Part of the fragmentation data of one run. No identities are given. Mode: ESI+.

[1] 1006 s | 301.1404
large, >40%	242.947, 245.074
medium, 10-40%	173.194, 199.227, 203.068, 260.951, 282.165, 283.292
small, <10%	95.057, 127.152, 141.101, 258.326

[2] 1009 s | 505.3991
large, >40%	497.085
medium, 10-40%	487.206
small, <10%	445.253, 473.528, 487.879, 488.518

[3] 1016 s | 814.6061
large, >40%	184.073, 631.470
medium, 10-40%	146.982, 609.487, 754.496
small, <10%	502.331, 595.461, 755.463

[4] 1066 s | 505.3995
large, >40%	487.449, 496.885
medium, 10-40%	266.260, 445.369, 475.392, 488.314, 497.516
small, <10%	247.247, 260.301, 349.215, 393.267, 418.246, 421.678, 446.319, 447.437, 449.461, 459.367, 461.326, 469.307, 489.075

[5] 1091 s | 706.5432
large, >40%	184.048
medium, 10-40%	185.014, 186.004

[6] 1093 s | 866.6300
large, >40%	808.679
medium, 10-40%	807.661, 848.801

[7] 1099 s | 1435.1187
large, >40%	703.604, 732.585, 915.642
small, <10%	746.618

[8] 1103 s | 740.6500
large, >40%	184.081
medium, 10-40%	185.039, 721.768
small, <10%	186.072, 710.848, 722.758

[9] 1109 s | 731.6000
large, >40%	184.073
medium, 10-40%	185.077, 186.077

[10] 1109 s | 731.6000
large, >40%	184.041
medium, 10-40%	185.014, 186.002, 713.578

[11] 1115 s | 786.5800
large, >40%	184.073, 185.077, 186.078
small, <10%	187.081

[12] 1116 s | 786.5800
large, >40%	184.053, 185.036
medium, 10-40%	186.049, 743.543
small, <10%	187.067, 645.534

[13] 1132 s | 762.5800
large, >40%	184.073, 185.077, 186.078
small, <10%	187.081

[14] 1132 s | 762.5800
large, >40%	184.050, 185.033, 186.032
medium, 10-40%	187.058

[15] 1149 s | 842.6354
large, >40%	184.073, 659.501
medium, 10-40%	146.982, 637.519
small, <10%	131.003, 187.931, 201.200, 244.106, 308.310, 332.244, 341.103, 380.960, 424.820, 541.422, 571.868

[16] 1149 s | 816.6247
large, >40%	184.047
medium, 10-40%	550.344, 758.565
small, <10%	674.907, 675.670, 757.617

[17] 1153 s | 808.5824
large, >40%	184.053, 748.504
medium, 10-40%	749.520
small, <10%	624.480

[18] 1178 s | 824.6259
large, >40%	765.589, 766.672
medium, 10-40%	184.066, 764.769
small, <10%	185.076

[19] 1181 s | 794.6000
large, >40%	184.048
medium, 10-40%	185.023, 735.511
small, <10%	527.367

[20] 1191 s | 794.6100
large, >40%	184.038, 735.507
medium, 10-40%	611.509, 734.822

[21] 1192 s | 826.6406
large, >40%	767.660, 768.753
medium, 10-40%	184.150, 464.513, 797.446, 808.766
small, <10%	307.273, 308.355, 405.388, 463.863, 643.208, 766.715, 790.816, 794.743, 809.776

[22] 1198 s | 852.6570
large, >40%	793.658, 794.742
medium, 10-40%	669.551, 832.665
small, <10%	708.714, 791.754, 816.800

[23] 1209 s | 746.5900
large, >40%	184.040, 703.456
medium, 10-40%	185.013
small, <10%	186.031, 386.289, 605.589, 623.535

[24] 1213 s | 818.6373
large, >40%	760.758
medium, 10-40%	184.045, 759.615
small, <10%	758.602

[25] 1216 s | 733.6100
large, >40%	184.073
medium, 10-40%	185.077, 186.077

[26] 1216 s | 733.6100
large, >40%	184.031
medium, 10-40%	185.039, 186.060, 715.583

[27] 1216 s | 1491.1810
large, >40%	731.629, 760.561, 943.621
small, <10%	774.616

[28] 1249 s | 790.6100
large, >40%	184.073, 185.077, 186.078
small, <10%	187.081

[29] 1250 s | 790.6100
large, >40%	184.023, 185.024
medium, 10-40%	186.009
small, <10%	187.028

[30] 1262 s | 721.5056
large, >40%	184.073
medium, 10-40%	185.077, 186.078, 280.300

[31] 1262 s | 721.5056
large, >40%	184.036
medium, 10-40%	185.051, 186.097, 597.523, 721.498
small, <10%	480.175, 575.680, 596.578, 704.155

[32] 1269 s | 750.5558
large, >40%	184.030, 390.257, 625.501, 626.537
medium, 10-40%	185.032, 361.322, 364.230, 392.362, 609.553, 707.490, 732.523
small, <10%	186.044, 387.290, 603.612, 608.564, 706.703

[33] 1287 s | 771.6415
large, >40%	184.044
medium, 10-40%	711.529, 753.607

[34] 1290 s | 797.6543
large, >40%	184.016
medium, 10-40%	737.603, 779.702
small, <10%	185.014, 738.557, 797.647

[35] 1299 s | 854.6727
large, >40%	794.901, 795.638, 796.700, 854.677
medium, 10-40%	309.296, 490.350, 492.458, 671.647, 818.748, 819.801, 836.800, 837.746
small, <10%	464.331, 589.593, 769.833, 793.841, 798.689, 811.697, 816.638, 824.495, 825.207, 829.165

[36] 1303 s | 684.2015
large, >40%	341.018, 355.070
medium, 10-40%	147.066, 149.045, 207.033, 221.085, 225.043, 266.999, 281.051, 359.029, 400.985, 429.089
small, <10%	223.064, 239.095, 266.285, 285.010, 299.062, 475.004

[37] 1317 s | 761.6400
large, >40%	184.079
medium, 10-40%	185.050, 743.776
small, <10%	186.055, 742.755

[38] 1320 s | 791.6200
large, >40%	184.073
medium, 10-40%	185.077, 186.078

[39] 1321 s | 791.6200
large, >40%	184.101
medium, 10-40%	185.070, 186.080

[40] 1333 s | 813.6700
large, >40%	184.070
medium, 10-40%	185.077, 794.816, 795.787
small, <10%	186.077

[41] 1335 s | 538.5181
large, >40%	282.282
medium, 10-40%	254.270, 300.286
small, <10%	310.322

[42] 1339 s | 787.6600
large, >40%	184.018
medium, 10-40%	185.053, 769.702
small, <10%	186.141, 768.725

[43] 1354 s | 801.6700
large, >40%	184.019
medium, 10-40%	185.030, 782.641, 783.691
small, <10%	186.044, 198.033

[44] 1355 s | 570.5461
large, >40%	272.296, 570.539
medium, 10-40%	225.189, 254.287, 299.256, 328.303
small, <10%	123.128, 135.088, 137.096, 149.105, 207.191, 271.327, 496.582

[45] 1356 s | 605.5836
large, >40%	299.233, 346.326, 570.574, 588.569
small, <10%	569.614

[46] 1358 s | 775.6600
large, >40%	184.056
medium, 10-40%	185.032, 756.675
small, <10%	757.707

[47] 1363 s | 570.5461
large, >40%	225.216, 272.304
medium, 10-40%	271.328, 299.240, 328.339, 496.585, 551.590, 552.608
small, <10%	121.112, 135.022, 151.178, 207.188, 553.486

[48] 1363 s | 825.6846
large, >40%	184.035
medium, 10-40%	766.589, 807.664
small, <10%	765.611

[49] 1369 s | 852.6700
large, >40%	184.052
medium, 10-40%	185.041, 792.670, 793.665
small, <10%	186.068, 809.625

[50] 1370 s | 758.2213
large, >40%	184.073, 281.051, 341.018
medium, 10-40%	147.066, 149.045, 221.084, 299.062, 355.070, 359.029, 415.037
small, <10%	207.032, 225.043, 326.965, 429.088

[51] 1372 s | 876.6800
large, >40%	184.017
medium, 10-40%	816.615, 817.614
small, <10%	185.028, 311.273, 527.300, 815.589

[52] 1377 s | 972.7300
large, >40%	630.665, 954.837
medium, 10-40%	648.683
small, <10%	792.730

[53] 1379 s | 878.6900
large, >40%	184.055
medium, 10-40%	185.066, 878.690
small, <10%	186.023, 591.521, 818.760, 819.692

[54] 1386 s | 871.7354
large, >40%	688.643, 812.643
medium, 10-40%	633.514, 687.746, 689.570, 813.707
small, <10%	811.960

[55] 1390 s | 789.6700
large, >40%	184.048
medium, 10-40%	185.026, 770.660
small, <10%	771.672

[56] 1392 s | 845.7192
large, >40%	184.041, 607.355, 662.604, 827.819
medium, 10-40%	593.449, 786.676, 789.721, 799.886, 809.712, 816.026, 817.278, 836.455
small, <10%	465.387, 521.950, 531.345, 542.513, 548.509, 606.168, 635.339, 719.608, 721.686, 768.842

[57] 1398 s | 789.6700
large, >40%	184.076
medium, 10-40%	185.060, 770.739, 771.844
small, <10%	186.041

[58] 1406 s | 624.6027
large, >40%	605.593, 606.707, 615.700
medium, 10-40%	340.372, 341.362, 368.836, 531.715, 568.254, 607.499
small, <10%	264.206, 267.201, 301.273, 314.666, 317.210, 325.361, 350.297, 367.279, 490.439, 548.788, 565.331, 567.012, 589.587

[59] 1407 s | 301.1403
large, >40%	283.246, 301.138
medium, 10-40%	240.296
small, <10%	171.105, 245.077

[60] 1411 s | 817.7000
large, >40%	184.084
medium, 10-40%	185.053, 186.146, 799.767

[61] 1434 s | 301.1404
large, >40%	245.164, 283.348
medium, 10-40%	171.143, 240.228, 241.073, 254.258, 282.348
small, <10%	193.145, 255.302

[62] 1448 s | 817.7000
large, >40%	184.027
medium, 10-40%	185.028, 799.746
small, <10%	186.075

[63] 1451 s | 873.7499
large, >40%	635.512, 690.713, 814.706, 837.800, 838.805, 855.900
medium, 10-40%	309.356, 310.277, 452.429, 599.416, 688.664, 689.720, 704.943, 795.825, 813.869, 815.719, 839.770, 844.252, 855.140, 856.734
small, <10%	184.104, 672.916

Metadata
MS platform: LTQ Velos ETD
This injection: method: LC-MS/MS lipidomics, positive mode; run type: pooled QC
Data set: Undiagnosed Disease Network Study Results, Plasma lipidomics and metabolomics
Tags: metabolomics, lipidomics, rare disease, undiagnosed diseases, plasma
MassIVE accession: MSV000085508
